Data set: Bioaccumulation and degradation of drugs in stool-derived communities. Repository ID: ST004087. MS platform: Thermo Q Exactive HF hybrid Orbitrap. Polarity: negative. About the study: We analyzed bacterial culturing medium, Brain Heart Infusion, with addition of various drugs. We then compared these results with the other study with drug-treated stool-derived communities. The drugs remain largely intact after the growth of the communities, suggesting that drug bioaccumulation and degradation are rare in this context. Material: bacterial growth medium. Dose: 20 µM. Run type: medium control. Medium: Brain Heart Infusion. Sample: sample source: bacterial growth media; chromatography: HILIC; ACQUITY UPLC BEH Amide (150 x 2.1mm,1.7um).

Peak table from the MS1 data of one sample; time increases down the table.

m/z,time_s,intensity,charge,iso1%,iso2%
293.114,105,1.4e5,-,-,-
134.042,105,1.3e5,-,-,-
313.013,105,1.3e5,-,-,-
281.088,105,1.1e6,1,16,-
321.109,105,8.6e5,-,-,-
411.225,105,6.1e5,1,20,-
401.152,105,4.3e5,-,-,-
314.136,105,2.0e5,-,-,-
175.024,105,1.8e5,-,-,-
190.017,105,1.5e5,-,-,-
174.023,105,1.4e5,-,-,-
425.241,106,1.1e6,-,-,-
291.099,106,1.0e6,-,-,-
366.014,106,6.6e5,1,17,-
526.227,106,4.0e5,-,-,-
362.092,106,3.9e5,-,-,-
358.145,106,3.6e5,1,24,-
412.020,106,3.5e5,-,-,-
330.089,106,3.0e5,-,-,-
199.121,106,2.8e5,-,-,-
364.067,106,2.4e5,-,-,-
187.018,106,2.0e5,-,-,-
368.183,106,2.0e5,-,-,-
519.185,106,1.7e5,-,-,-
75.008,106,8.5e5,-,-,-
211.028,106,2.6e5,-,-,-
202.018,106,2.5e5,-,-,-
453.211,106,1.4e5,-,-,-
617.229,106,1.3e5,-,-,-
328.188,107,9.5e5,1,19,-
94.994,107,5.9e5,-,-,-
428.143,107,3.1e5,-,-,-
386.132,107,2.7e5,-,-,-
336.120,107,2.3e5,-,-,-
290.115,107,6.4e5,1,16,-
348.178,107,3.6e5,1,15,-
405.115,107,2.2e5,-,-,-
360.178,107,1.9e5,-,-,-
425.143,107,1.5e5,-,-,-
378.124,107,1.4e5,-,-,-
159.046,107,1.4e5,-,-,-
146.938,108,1.1e6,-,-,-
162.042,108,3.9e5,-,-,-
113.035,108,1.1e6,-,-,-
319.078,108,6.5e5,1,14,-
404.183,108,1.8e5,1,32,-
338.110,108,1.7e5,-,-,-
250.057,108,2.8e5,-,-,-
204.051,108,2.5e5,-,-,-
102.948,108,2.2e5,-,-,-
184.074,108,2.0e5,-,-,-
282.156,108,1.5e5,-,-,-
186.113,109,9.0e5,1,10,-
165.078,109,5.6e5,-,-,-
280.067,109,2.3e5,-,-,-
309.101,109,2.2e5,-,-,-
262.091,109,1.3e5,-,-,-
224.114,109,7.1e5,1,9,-
294.028,109,2.6e5,-,-,-
312.167,109,1.9e5,-,-,-
350.143,109,1.8e5,-,-,-
133.079,109,1.7e5,-,-,-
330.078,109,1.3e5,-,-,-
241.083,110,5.2e5,-,-,-
254.125,110,2.5e5,-,-,-
233.078,110,1.3e5,-,-,-
212.104,110,1.3e5,-,-,-
143.045,110,9.4e5,1,7,-
245.078,110,5.2e5,1,11,-
174.933,110,2.4e5,-,-,-
169.061,110,2.1e5,-,-,-
263.088,110,1.4e5,-,-,-
116.071,111,7.8e5,-,-,-
184.061,111,7.5e5,1,9,-
426.244,111,2.4e5,-,-,-
197.056,111,1.9e5,-,-,-
255.072,111,6.2e5,1,13,-
313.114,111,4.0e5,-,-,-
99.044,111,3.7e5,-,-,-
298.054,111,2.0e5,-,-,-
191.997,111,1.4e5,-,-,-
494.201,111,1.4e5,-,-,-
215.049,111,3.0e5,-,-,-
261.088,111,2.5e5,-,-,-
101.024,112,7.7e5,-,-,-
745.358,112,7.2e5,1,42,14
275.039,112,3.0e5,-,-,-
467.251,112,1.3e5,-,-,-
61.987,112,4.7e5,-,-,-
229.119,112,4.3e5,1,12,-
200.056,112,3.2e5,-,-,-
209.104,112,2.0e5,-,-,-
263.058,112,1.5e5,-,-,-
389.157,113,5.7e5,-,-,-
339.176,113,2.6e5,-,-,-
485.262,113,1.5e5,-,-,-
191.002,113,1.1e6,-,-,-
551.215,113,3.6e5,1,32,-
376.224,113,1.5e5,-,-,-
164.057,114,7.2e5,-,-,-
